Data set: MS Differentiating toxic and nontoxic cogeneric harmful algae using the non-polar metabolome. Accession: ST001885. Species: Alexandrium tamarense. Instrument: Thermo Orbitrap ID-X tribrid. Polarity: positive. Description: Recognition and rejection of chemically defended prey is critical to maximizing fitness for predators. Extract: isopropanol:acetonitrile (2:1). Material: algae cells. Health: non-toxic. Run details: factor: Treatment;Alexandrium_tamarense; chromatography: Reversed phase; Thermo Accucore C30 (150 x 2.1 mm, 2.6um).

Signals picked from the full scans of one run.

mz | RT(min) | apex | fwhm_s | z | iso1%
151.035 | 0.74 | 2.0e6 | 3 | 1 | 15
170.066 | 0.74 | 2.0e6 | 3 | 1 | 13
724.451 | 0.74 | 7.9e5 | 4 | 2 | 79
252.144 | 0.74 | 5.9e5 | 4 | - | -
242.000 | 0.74 | 5.9e5 | 2 | - | -
766.480 | 0.74 | 3.8e5 | 3 | 1 | 55
810.506 | 0.74 | 3.5e5 | 3 | 1 | 32
533.005 | 0.74 | 3.4e5 | 4 | - | -
722.453 | 0.74 | 3.3e5 | 3 | - | -
480.309 | 0.74 | 3.1e5 | 3 | - | -
562.355 | 0.74 | 3.0e5 | 4 | 3 | 69
672.409 | 0.74 | 3.0e5 | 3 | - | -
180.102 | 0.74 | 2.2e6 | 3 | 1 | 14
202.180 | 0.74 | 1.5e6 | 3 | 1 | 13
658.411 | 0.74 | 1.5e6 | 3 | 2 | 55
227.139 | 0.74 | 1.3e6 | 4 | 1 | 12
245.113 | 0.74 | 1.3e6 | 4 | - | -
592.372 | 0.74 | 1.3e6 | 4 | 2 | 42
636.398 | 0.74 | 1.3e6 | 4 | 2 | 71
702.438 | 0.74 | 1.1e6 | 4 | 2 | 56
160.133 | 0.74 | 8.3e5 | 4 | - | -
174.149 | 0.74 | 7.8e5 | 3 | - | -
152.071 | 0.74 | 7.3e5 | 3 | - | -
489.314 | 0.74 | 6.6e5 | 5 | 2 | 48
746.464 | 0.74 | 6.3e5 | 5 | 2 | 78
533.340 | 0.74 | 6.2e5 | 4 | - | -
179.074 | 0.74 | 6.1e5 | 6 | - | -
223.989 | 0.74 | 6.1e5 | 3 | - | -
166.086 | 0.74 | 5.9e5 | 4 | - | -
548.346 | 0.74 | 5.6e5 | 4 | 2 | 77
503.654 | 0.74 | 5.5e5 | 3 | 3 | 66
789.446 | 0.74 | 4.9e5 | 3 | - | -
526.333 | 0.74 | 4.6e5 | 5 | 2 | 48
171.149 | 0.74 | 4.5e5 | 3 | - | -
768.477 | 0.74 | 4.2e5 | 4 | 2 | 76
790.490 | 0.74 | 3.9e5 | 4 | 2 | 59
474.303 | 0.74 | 3.6e5 | 4 | - | -
577.366 | 0.74 | 3.5e5 | 5 | - | -
518.329 | 0.74 | 3.4e5 | 3 | 3 | 81
369.127 | 0.74 | 3.4e5 | 2 | - | -
628.383 | 0.74 | 3.4e5 | 4 | - | -
650.396 | 0.74 | 3.3e5 | 6 | - | -
167.093 | 0.74 | 3.1e5 | 3 | - | -
265.016 | 0.74 | 3.1e5 | 2 | - | -
525.288 | 0.75 | 2.8e6 | 3 | 1 | 27
569.314 | 0.75 | 2.2e6 | 3 | 1 | 26
613.341 | 0.75 | 1.8e6 | 3 | 1 | 32
657.367 | 0.75 | 1.5e6 | 3 | 1 | 32
614.385 | 0.75 | 1.2e6 | 4 | 2 | 66
184.032 | 0.75 | 1.1e6 | 3 | - | -
680.425 | 0.75 | 1.1e6 | 4 | 2 | 71
701.393 | 0.75 | 9.8e5 | 3 | 1 | 39
181.108 | 0.75 | 7.9e5 | 3 | - | -
570.359 | 0.75 | 7.5e5 | 4 | 2 | 64
194.118 | 0.75 | 7.3e5 | 3 | - | -
423.275 | 0.75 | 7.1e5 | 6 | - | -
745.419 | 0.75 | 5.2e5 | 3 | 1 | 51
511.327 | 0.75 | 4.6e5 | 5 | - | -
488.978 | 0.75 | 4.5e5 | 3 | - | -
960.595 | 0.75 | 4.2e5 | 4 | 1 | 48
370.736 | 0.75 | 3.7e5 | 4 | - | -
555.353 | 0.75 | 3.7e5 | 4 | 2 | 51
761.393 | 0.75 | 3.6e5 | 4 | - | -
833.472 | 0.75 | 3.4e5 | 2 | - | -
481.262 | 0.76 | 3.0e6 | 3 | 1 | 21
784.490 | 0.76 | 2.2e6 | 4 | 1 | 42
541.262 | 0.76 | 2.0e6 | 3 | 1 | 26
213.091 | 0.76 | 1.8e6 | 7 | - | -
153.034 | 0.76 | 1.7e6 | 6 | 1 | 10
585.288 | 0.76 | 1.7e6 | 3 | 1 | 33
171.044 | 0.76 | 1.6e6 | 7 | 1 | 12
261.131 | 0.76 | 1.4e6 | 3 | - | -
401.262 | 0.76 | 9.6e5 | 4 | 2 | 47
379.249 | 0.76 | 9.4e5 | 5 | 2 | 25
445.288 | 0.76 | 8.6e5 | 4 | 2 | 44
717.367 | 0.76 | 8.1e5 | 3 | 1 | 33
294.170 | 0.76 | 8.0e5 | 4 | - | -
467.301 | 0.76 | 7.2e5 | 4 | 2 | 38
916.569 | 0.76 | 5.6e5 | 4 | 1 | 52
166.065 | 0.76 | 4.7e5 | 5 | - | -
308.041 | 0.76 | 4.1e5 | 6 | - | -
267.014 | 0.76 | 3.5e5 | 6 | - | -
371.228 | 0.77 | 3.0e6 | 4 | 1 | 16
453.210 | 0.77 | 2.6e6 | 3 | 1 | 18
497.236 | 0.77 | 2.6e6 | 3 | 1 | 26
341.037 | 0.77 | 2.1e6 | 2 | - | -
321.131 | 0.77 | 1.8e6 | 3 | 1 | 20
453.845 | 0.77 | 1.7e6 | 3 | - | -
629.315 | 0.77 | 1.5e6 | 3 | 1 | 28
495.278 | 0.77 | 1.4e6 | 3 | - | -
828.516 | 0.77 | 1.3e6 | 4 | 1 | 39
415.254 | 0.77 | 1.2e6 | 3 | 1 | 20
673.341 | 0.77 | 1.0e6 | 4 | 1 | 34
343.034 | 0.77 | 1.0e6 | 3 | - | -
872.542 | 0.77 | 8.8e5 | 4 | 1 | 42
245.067 | 0.77 | 8.7e5 | 2 | - | -
217.105 | 0.77 | 8.5e5 | 3 | - | -
627.356 | 0.77 | 8.0e5 | 2 | - | -
583.330 | 0.77 | 6.6e5 | 3 | - | -
335.002 | 0.77 | 4.4e5 | 3 | - | -
